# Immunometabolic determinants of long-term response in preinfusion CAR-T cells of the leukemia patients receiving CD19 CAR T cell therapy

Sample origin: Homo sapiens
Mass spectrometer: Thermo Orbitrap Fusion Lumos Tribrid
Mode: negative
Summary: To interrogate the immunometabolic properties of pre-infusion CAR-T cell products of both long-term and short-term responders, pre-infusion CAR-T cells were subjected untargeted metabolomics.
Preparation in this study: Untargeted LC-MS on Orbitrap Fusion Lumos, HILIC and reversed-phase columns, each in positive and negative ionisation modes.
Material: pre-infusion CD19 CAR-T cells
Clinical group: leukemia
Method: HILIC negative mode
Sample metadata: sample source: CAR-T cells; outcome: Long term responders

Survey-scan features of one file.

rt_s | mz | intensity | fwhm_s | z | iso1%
420 | 141.4425 | 2.3e5 | 8 | - | -
420 | 70.3376 | 1.5e5 | 6 | - | -
420 | 140.5932 | 2.5e5 | 8 | - | -
420 | 799.0482 | 2.4e5 | 8 | - | -
420 | 82.0033 | 2.3e5 | 6 | - | -
420 | 96.7583 | 2.3e5 | 6 | - | -
421 | 124.0016 | 2.3e5 | 8 | - | -
421 | 292.0112 | 1.8e5 | 3 | - | -
421 | 170.0069 | 1.4e5 | 3 | - | -
422 | 154.9473 | 1.4e5 | 4 | - | -
424 | 100.0040 | 1.4e5 | 7 | - | -
424 | 403.0209 | 1.0e5 | 5 | - | -
425 | 303.0073 | 2.5e5 | 6 | - | -
425 | 467.0141 | 9.8e4 | 5 | - | -
425 | 112.9992 | 2.4e5 | 3 | - | -
425 | 549.0173 | 6.3e4 | 4 | - | -
426 | 91.0302 | 1.3e5 | 15 | - | -
426 | 137.0357 | 6.9e4 | 19 | - | -
427 | 129.0558 | 1.9e5 | 12 | - | -
427 | 201.0209 | 9.6e4 | 6 | - | -
427 | 341.1087 | 7.9e4 | 7 | - | -
427 | 117.0014 | 4.5e4 | 11 | - | -
427 | 155.0713 | 4.1e4 | 18 | - | -
427 | 472.0044 | 4.1e4 | 5 | - | -
427 | 523.0012 | 3.4e4 | 4 | - | -
427 | 180.0375 | 3.4e4 | 12 | - | -
427 | 111.0200 | 2.9e5 | 15 | - | -
427 | 300.9916 | 2.0e5 | 4 | - | -
427 | 199.0232 | 1.6e5 | 7 | - | -
427 | 94.9806 | 1.5e5 | 8 | - | -
427 | 210.0382 | 1.2e5 | 5 | - | -
427 | 139.0014 | 1.1e5 | 6 | - | -
427 | 279.0096 | 1.1e5 | 5 | - | -
427 | 173.0065 | 9.6e4 | 4 | - | -
427 | 236.9996 | 9.6e4 | 5 | - | -
427 | 319.0022 | 8.5e4 | 5 | - | -
427 | 358.9952 | 6.7e4 | 7 | - | -
427 | 440.9981 | 6.2e4 | 4 | - | -
427 | 303.0695 | 5.9e4 | 5 | - | -
427 | 276.9914 | 5.6e4 | 5 | - | -
427 | 711.9640 | 3.1e4 | 4 | - | -
427 | 554.0059 | 3.1e4 | 4 | - | -
428 | 390.0007 | 5.0e4 | 7 | - | -
428 | 197.0934 | 4.2e4 | 7 | - | -
428 | 312.8229 | 3.1e4 | 77 | - | -
428 | 225.0293 | 2.7e5 | 3 | - | -
428 | 307.0320 | 1.5e5 | 2 | - | -
428 | 76.9700 | 7.7e4 | 33 | - | -
428 | 120.0166 | 6.1e4 | 12 | - | -
428 | 202.1150 | 4.2e4 | 9 | - | -
429 | 303.0337 | 9.4e4 | 5 | - | -
429 | 222.0299 | 9.0e4 | 8 | - | -
429 | 203.0471 | 7.3e4 | 4 | - | -
429 | 77.0545 | 7.1e4 | 4 | - | -
429 | 280.9972 | 6.8e4 | 6 | - | -
429 | 369.9976 | 3.7e4 | 11 | - | -
430 | 116.9725 | 2.7e5 | 10 | - | -
430 | 114.0196 | 9.8e4 | 9 | - | -
430 | 323.0442 | 9.1e4 | 6 | - | -
430 | 239.0706 | 5.8e4 | 4 | - | -
430 | 208.9838 | 3.9e4 | 31 | - | -
430 | 79.9567 | 3.8e4 | 4 | - | -
430 | 183.1026 | 3.2e4 | 100 | - | -
430 | 112.9992 | 2.7e5 | 5 | - | -
430 | 88.0040 | 2.0e5 | 7 | - | -
430 | 152.0354 | 3.0e4 | 104 | - | -
431 | 100.0040 | 1.2e5 | 4 | - | -
431 | 307.0275 | 5.4e4 | 5 | - | -
431 | 565.1040 | 2.5e5 | 9 | 1 | 19
431 | 94.9806 | 2.2e5 | 8 | - | -
431 | 647.1078 | 1.5e5 | 10 | 1 | 23
431 | 729.1115 | 8.4e4 | 10 | 1 | 29
431 | 156.9908 | 6.7e4 | 99 | - | -
431 | 305.0787 | 3.4e4 | 8 | - | -
431 | 186.0775 | 3.1e4 | 8 | - | -
431 | 686.9585 | 2.6e4 | 5 | - | -
432 | 79.9571 | 7.5e4 | 3 | - | -
432 | 373.0662 | 6.0e4 | 6 | - | -
432 | 282.9576 | 2.8e4 | 42 | - | -
432 | 126.9050 | 2.8e4 | 101 | - | -
433 | 255.0556 | 2.1e5 | 3 | - | -
433 | 73.0294 | 2.0e5 | 16 | - | -
433 | 133.0142 | 1.6e5 | 3 | - | -
433 | 257.0279 | 1.6e5 | 5 | - | -
433 | 91.0301 | 1.2e5 | 3 | - | -
433 | 337.0589 | 1.2e5 | 3 | - | -
433 | 501.0650 | 7.1e4 | 3 | - | -
433 | 158.9391 | 6.1e4 | 27 | - | -
433 | 419.0623 | 6.9e4 | 3 | - | -
433 | 106.0776 | 4.8e4 | 5 | - | -
433 | 583.0680 | 4.0e4 | 3 | - | -
433 | 150.0674 | 3.9e4 | 9 | - | -
433 | 88.0670 | 3.8e4 | 6 | - | -
434 | 72.9930 | 1.4e5 | 8 | - | -
434 | 178.2924 | 7.9e4 | 5 | - | -
434 | 433.1335 | 3.4e4 | 2 | - | -
434 | 111.0200 | 2.7e5 | 13 | - | -
434 | 121.0295 | 1.6e5 | 12 | - | -
434 | 266.0816 | 6.2e4 | 7 | - | -
434 | 140.7878 | 3.2e4 | 8 | - | -
